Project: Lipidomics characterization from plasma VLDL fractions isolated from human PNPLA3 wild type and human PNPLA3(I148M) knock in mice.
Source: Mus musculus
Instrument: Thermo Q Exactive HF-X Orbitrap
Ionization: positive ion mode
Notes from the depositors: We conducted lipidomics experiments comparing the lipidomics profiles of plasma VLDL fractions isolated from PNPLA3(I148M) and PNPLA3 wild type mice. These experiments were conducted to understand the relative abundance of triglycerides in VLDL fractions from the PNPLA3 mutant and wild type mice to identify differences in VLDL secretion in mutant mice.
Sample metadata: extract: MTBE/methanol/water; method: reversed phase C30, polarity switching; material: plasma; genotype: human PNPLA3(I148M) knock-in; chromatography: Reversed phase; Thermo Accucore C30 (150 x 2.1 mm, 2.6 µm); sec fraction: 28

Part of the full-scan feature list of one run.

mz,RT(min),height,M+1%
217.1048,1.01,1.3e7,8
261.1309,1.01,3.2e6,11
239.1491,1.03,2.3e6,12
256.1755,1.03,1.2e6,10
215.1256,1.08,4.1e6,9
209.2014,1.08,1.4e6,13
273.1672,1.13,3.8e6,13
233.0785,1.13,1.2e6,12
257.1360,1.15,2.4e6,13
251.1855,1.15,1.8e6,14
229.1411,1.15,1.4e6,11
299.1101,1.19,3.3e7,14
277.1283,1.19,7.5e6,14
261.1098,1.19,7.1e6,14
294.1547,1.19,5.2e6,12
207.1593,1.19,1.4e6,12
322.1860,1.21,3.5e6,14
315.0839,1.21,1.2e6,14
279.0933,1.25,1.6e6,20
228.1960,1.25,1.3e6,15
357.9562,1.27,1.4e6,13
317.1360,1.33,2.1e6,18
225.1962,1.39,1.6e6,14
244.2061,1.40,9.9e6,18
337.1046,1.42,3.2e7,20
360.1805,1.42,2.4e6,21
332.1493,1.43,9.4e6,19
315.1225,1.43,4.1e6,19
306.2639,1.64,2.8e6,17
365.1362,1.78,1.2e7,23
343.1541,1.78,3.4e6,22
360.1807,1.79,5.0e6,22
388.2119,1.79,1.8e6,25
267.1721,1.90,1.9e6,15
279.1592,2.02,4.0e6,18
518.3248,2.03,1.5e6,30
468.3089,2.09,1.3e6,23
431.4210,2.12,1.2e7,26
332.3311,2.25,1.5e6,26
494.3244,2.27,1.2e7,26
457.4365,2.27,1.1e7,31
568.3403,2.30,3.0e7,33
491.2965,2.31,1.9e6,24
425.2146,2.33,2.0e7,22
403.2328,2.33,1.9e7,21
448.2906,2.33,2.9e6,23
441.1887,2.33,2.4e6,21
420.2593,2.33,2.4e6,22
329.1594,2.33,1.6e6,20
827.4407,2.33,1.4e6,51
361.2220,2.34,1.7e6,19
526.2932,2.37,8.1e6,29
544.3403,2.42,5.1e7,31
520.3404,2.51,1.2e8,29
502.2931,2.51,4.7e6,24
542.3223,2.51,2.3e6,26
482.3245,2.54,2.6e6,27
478.2934,2.62,1.9e6,27
508.3404,2.74,1.3e6,29
546.3561,2.86,6.0e6,30
400.3424,2.92,1.6e6,28
353.9362,2.99,1.6e6,-
459.4524,3.04,9.7e6,29
426.3577,3.11,3.5e6,31
534.2959,3.14,1.7e6,25
496.3403,3.15,6.7e8,27
518.3223,3.15,3.0e7,25
1013.6560,3.15,2.1e6,57
478.3296,3.15,1.7e6,32
991.6733,3.17,6.5e6,52
515.3135,3.17,1.3e6,63
496.1373,3.17,1.2e6,-
454.2930,3.30,2.9e6,25
360.3624,3.35,1.7e7,27
529.3997,3.37,5.3e7,30
528.3935,3.37,3.7e6,-
464.3587,3.37,1.7e6,26
522.3561,3.38,1.1e8,29
487.3529,3.48,4.1e6,25
544.4215,3.55,1.6e6,31
500.3950,3.59,2.3e6,32
456.3687,3.65,2.5e6,26
548.3718,3.67,2.4e6,31
412.3423,3.68,1.4e6,26
658.5107,3.76,1.2e6,38
614.4845,3.82,1.3e6,37
482.3611,3.83,4.1e6,27
636.4243,3.83,1.7e6,35
510.3562,3.94,9.7e6,29
508.3769,4.04,3.2e6,28
524.3718,4.46,2.7e7,31
354.3002,4.83,1.3e6,20
524.3717,4.89,3.3e8,30
546.3534,4.91,1.1e7,30
1047.7355,4.91,1.4e6,52
388.3938,4.98,1.2e7,30
550.3873,5.01,6.5e6,33
223.0701,5.07,1.6e6,5
482.3247,5.12,3.1e6,25
382.4409,5.29,1.6e6,30
